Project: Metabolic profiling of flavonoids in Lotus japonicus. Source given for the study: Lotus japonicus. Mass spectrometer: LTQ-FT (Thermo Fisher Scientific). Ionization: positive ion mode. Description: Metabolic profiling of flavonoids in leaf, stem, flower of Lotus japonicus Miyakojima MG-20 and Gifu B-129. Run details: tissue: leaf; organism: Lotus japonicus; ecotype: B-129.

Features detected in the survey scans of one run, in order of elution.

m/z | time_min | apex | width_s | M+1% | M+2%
821.4057 | 22.34 | 1.0e4 | 50 | - | -
224.1857 | 22.41 | 8.8e3 | 22 | - | -
1120.6841 | 22.41 | 5.3e3 | 34 | - | -
344.0655 | 22.41 | 3.7e3 | 27 | - | -
294.2640 | 22.49 | 2.2e4 | 96 | - | -
324.2068 | 22.53 | 5.5e3 | 27 | - | -
235.1805 | 22.62 | 2.6e4 | 42 | - | -
1118.6811 | 22.62 | 1.7e4 | 292 | - | -
405.2107 | 22.62 | 9.0e3 | 26 | - | -
559.8642 | 22.66 | 9.7e3 | 122 | - | -
559.8562 | 22.66 | 5.9e3 | 24 | - | -
298.0687 | 22.74 | 1.4e4 | 36 | - | -
818.4130 | 22.74 | 8.6e3 | 52 | - | -
563.3449 | 22.74 | 7.7e3 | 148 | - | -
374.9024 | 22.74 | 6.4e3 | 45 | - | -
1123.6062 | 22.78 | 1.9e4 | 464 | 77 | -
544.2202 | 22.78 | 1.8e4 | 21 | - | -
378.0301 | 22.78 | 1.5e4 | 26 | - | -
391.2844 | 22.78 | 1.1e4 | 137 | - | -
412.1588 | 22.78 | 1.0e4 | 21 | - | -
205.8302 | 22.78 | 9.0e3 | 21 | - | -
1141.6083 | 22.78 | 7.0e3 | 34 | - | -
374.5650 | 22.82 | 2.1e4 | 65 | 66 | -
336.3925 | 22.82 | 1.8e4 | 21 | - | -
672.7687 | 22.82 | 1.8e4 | 21 | 73 | -
892.3838 | 22.82 | 1.6e4 | 21 | - | -
374.8919 | 22.82 | 1.6e4 | 108 | - | -
803.3449 | 22.82 | 1.2e4 | 17 | - | -
1126.6448 | 22.82 | 1.0e4 | 71 | - | -
203.0934 | 22.82 | 6.1e3 | 71 | - | -
540.2769 | 22.88 | 2.7e4 | 21 | - | -
576.1616 | 22.88 | 2.5e4 | 24 | - | -
494.1450 | 22.88 | 2.0e4 | 24 | - | -
610.2715 | 22.88 | 1.9e4 | 84 | - | -
562.8361 | 22.88 | 1.5e4 | 152 | - | -
506.1080 | 22.88 | 1.5e4 | 15 | - | -
561.2055 | 22.88 | 1.4e4 | 14 | - | -
550.1995 | 22.88 | 1.3e4 | 15 | - | -
1110.6665 | 22.88 | 1.1e4 | 86 | - | -
541.2050 | 22.88 | 9.2e3 | 29 | - | -
